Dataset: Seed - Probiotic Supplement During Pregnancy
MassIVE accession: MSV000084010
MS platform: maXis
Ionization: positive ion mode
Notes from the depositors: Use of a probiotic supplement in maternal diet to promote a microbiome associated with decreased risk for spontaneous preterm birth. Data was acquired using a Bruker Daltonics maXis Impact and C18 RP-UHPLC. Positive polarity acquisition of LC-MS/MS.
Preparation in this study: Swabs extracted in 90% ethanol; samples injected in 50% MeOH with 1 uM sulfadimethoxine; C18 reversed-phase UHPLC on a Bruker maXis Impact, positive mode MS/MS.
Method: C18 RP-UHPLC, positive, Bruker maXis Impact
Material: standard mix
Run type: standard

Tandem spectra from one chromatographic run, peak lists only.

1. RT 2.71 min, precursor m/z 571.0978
301.0742,100%
293.0142,14%
302.0772,14%
303.0742,6%
279.0902,3%
294.0168,3%
226.0280,3%

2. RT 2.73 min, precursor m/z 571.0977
301.0736,100%
302.0750,12%
293.0152,12%
303.0734,7%
226.0259,6%
294.0170,3%
208.0191,3%
295.0068,2%

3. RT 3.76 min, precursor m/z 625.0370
622.0289,100%
623.0319,21%
540.0065,12%
477.9907,5%
558.0164,4%
393.9718,3%
455.9866,3%
475.9957,3%
541.0135,2%

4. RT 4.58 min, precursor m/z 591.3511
278.1916,100%
279.1947,20%
233.1339,15%
117.0705,3%
105.0688,2%
191.0869,2%
234.1402,2%

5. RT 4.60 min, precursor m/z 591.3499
278.1910,100%
279.1940,24%
233.1374,13%
234.1380,5%
280.1989,4%

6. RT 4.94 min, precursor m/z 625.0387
622.0289,100%
623.0317,21%
540.0055,12%
558.0164,4%
477.9902,4%
475.9943,2%
455.9870,2%
393.9716,2%

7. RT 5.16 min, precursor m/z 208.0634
184.1133,100%
84.9611,42%
70.9810,33%
149.0595,29%

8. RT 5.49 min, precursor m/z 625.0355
622.0288,100%
623.0316,24%
540.0059,13%
558.0177,4%
477.9879,4%
393.9716,3%
475.9943,2%
455.9869,2%

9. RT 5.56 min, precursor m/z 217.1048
212.1083,100%
184.1130,91%
84.9961,19%
213.1127,17%
185.1179,15%
103.0079,9%
196.1119,6%
56.9665,3%

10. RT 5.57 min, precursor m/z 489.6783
342.1183,100%
333.1136,81%
328.1028,56%
268.0981,50%
319.0978,35%
314.0873,28%
305.0826,16%
343.1210,11%
269.1012,9%
489.6778,9%
334.1134,9%
388.1086,8%
370.0972,7%
329.1053,6%
316.0865,5%
298.0769,5%
280.0661,4%
320.1003,4%
258.0819,3%
342.0674,3%
240.0710,3%
344.1164,3%

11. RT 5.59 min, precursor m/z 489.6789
342.1184,100%
333.1134,73%
268.0985,67%
328.1028,65%
314.0877,38%
319.0978,34%
305.0828,15%
343.1207,13%
269.1018,11%
388.1087,10%
334.1142,9%
370.0978,8%
329.1061,8%
316.0873,7%
489.6770,7%
298.0757,7%
280.0670,5%
258.0811,5%
240.0713,4%
276.0924,4%
360.0765,4%
342.0681,3%

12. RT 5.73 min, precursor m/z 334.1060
308.0919,100%
149.0578,51%
309.0908,40%

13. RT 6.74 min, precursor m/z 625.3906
622.0280,100%
623.0312,24%
540.0056,10%
558.0158,4%
477.9907,4%
475.9952,3%
393.9708,2%
541.0110,2%
455.9868,2%

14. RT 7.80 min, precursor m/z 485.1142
485.1117,100%

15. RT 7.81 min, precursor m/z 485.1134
485.1132,100%

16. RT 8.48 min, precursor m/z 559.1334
559.1315,100%
559.3993,4%

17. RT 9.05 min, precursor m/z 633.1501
633.1502,100%
357.0749,5%
225.0559,3%
355.0723,3%
281.0497,2%
283.0498,1%

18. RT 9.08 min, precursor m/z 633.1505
633.1500,100%
357.0669,3%
301.0603,3%
267.0067,2%
373.0941,2%
287.0028,2%
223.0635,2%
208.0328,2%
281.0537,2%

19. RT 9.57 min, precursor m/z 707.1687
707.1693,100%
357.0667,3%
356.0743,3%
223.0662,2%
355.0739,2%
224.0681,2%
266.9992,1%
299.0594,1%
431.0904,1%
358.0668,1%
341.0151,1%
281.0487,1%
73.0462,1%
373.1021,1%
285.0066,1%
225.0577,1%
297.0814,1%
343.0182,1%
432.0885,1%
287.0144,1%
300.0622,1%
371.1018,1%

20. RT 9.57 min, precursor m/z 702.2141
355.0698,100%
223.0654,45%
356.0718,38%
299.0633,34%
371.1021,31%
429.0881,30%
359.0279,29%
281.0519,26%
357.0699,23%
285.0117,22%
341.0185,17%
225.0468,14%
430.0935,14%
267.0005,13%
149.0465,12%
372.1024,11%
373.0972,11%
73.0462,11%
282.0566,10%
297.0856,10%
431.0868,8%
300.0643,8%

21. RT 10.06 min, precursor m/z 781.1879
781.1874,100%
357.0707,7%
355.0708,6%
356.0703,6%
359.0307,4%
299.0640,3%
285.0139,3%
223.0659,3%
281.0513,3%
361.0294,2%
358.0738,2%
373.1013,2%
301.0603,2%
447.1204,2%
283.0547,2%
371.0982,2%
297.0825,2%
343.0130,2%
362.0292,2%
429.0919,1%
282.0537,1%
147.0668,1%

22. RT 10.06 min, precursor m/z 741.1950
299.0627,100%
281.0521,97%
359.0306,72%
149.0454,65%
341.0173,64%
221.0852,61%
300.0637,37%
167.0560,36%
415.0403,33%
239.0965,30%
147.0660,30%
344.9774,27%
282.0526,25%
355.0684,24%
267.0016,24%
225.0438,21%
360.0281,21%
416.0375,20%
429.0858,18%
503.1083,16%
356.0749,16%
283.0534,16%

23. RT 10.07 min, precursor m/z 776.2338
355.0717,100%
356.0723,42%
299.0641,38%
371.1018,29%
359.0292,27%
223.0656,26%
281.0518,21%
429.0885,18%
285.0117,17%
357.0666,17%
372.1009,16%
341.0190,15%
297.0839,12%
430.0948,12%
360.0308,10%
225.0437,10%
267.0000,9%
207.0330,9%
445.1236,8%
184.0755,7%
301.0587,7%
415.0391,7%

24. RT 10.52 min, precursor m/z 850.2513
355.0712,100%
371.1030,41%
356.0713,34%
357.0688,24%
429.0898,23%
359.0296,23%
299.0638,20%
223.0655,20%
341.0191,19%
372.1041,16%
285.0110,14%
281.0517,13%
430.0899,13%
445.1215,11%
267.0013,11%
297.0848,11%
360.0314,9%
373.1027,9%
282.0507,8%
301.0601,7%
361.0269,6%
342.0135,6%

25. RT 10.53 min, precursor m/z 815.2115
355.0707,100%
299.0621,39%
356.0720,31%
221.0859,30%
281.0517,26%
239.0982,23%
357.0682,23%
285.0090,18%
149.0461,18%
341.0208,17%
267.0001,14%
147.0662,13%
415.0383,12%
359.0327,12%
73.0452,10%
207.0332,9%
222.0866,9%
301.0628,8%
344.9806,7%
225.0447,7%
282.0516,7%
429.0895,7%

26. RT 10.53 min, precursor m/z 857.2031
855.2074,100%
857.2040,61%
357.0681,15%
358.0680,11%
355.0701,10%
356.0711,9%
373.1038,8%
361.0248,8%
299.0626,5%
359.0689,5%
285.0091,5%
342.0218,4%
301.0616,4%
431.0879,4%
360.0378,4%
362.0280,4%
287.0057,3%
344.0186,3%
343.0125,3%
283.0484,3%
374.1003,3%
449.1122,3%

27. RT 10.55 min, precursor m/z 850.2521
355.0723,100%
356.0715,35%
371.1038,31%
359.0292,27%
299.0648,24%
357.0687,23%
429.0899,22%
223.0641,21%
281.0523,19%
285.0129,17%
341.0193,13%
372.1010,10%
445.1174,10%
342.0209,9%
297.0841,9%
266.9999,8%
373.0824,7%
430.0900,7%
415.0331,6%
149.0470,6%
300.0646,6%
503.1061,5%

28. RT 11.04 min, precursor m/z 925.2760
355.0708,100%
371.1028,42%
429.0893,34%
356.0713,30%
359.0296,26%
299.0641,24%
341.0190,21%
281.0533,21%
357.0676,18%
223.0643,18%
445.1205,15%
372.1020,14%
430.0909,13%
285.0117,13%
431.0898,11%
360.0321,9%
373.0982,7%
446.1245,7%
73.0461,6%
300.0651,6%
342.0199,6%
297.0831,5%

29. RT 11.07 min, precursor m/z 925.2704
355.0704,100%
371.1034,39%
356.0703,37%
429.0876,34%
223.0655,28%
357.0706,28%
359.0284,26%
299.0626,24%
341.0180,23%
281.0525,20%
430.0900,19%
372.1022,15%
266.9993,15%
360.0288,14%
373.0928,12%
285.0103,10%
445.1210,10%
342.0175,10%
224.0666,10%
431.0842,9%
297.0833,9%
149.0452,9%

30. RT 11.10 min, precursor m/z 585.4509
585.4476,100%
585.3849,6%

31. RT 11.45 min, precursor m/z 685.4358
685.4355,100%
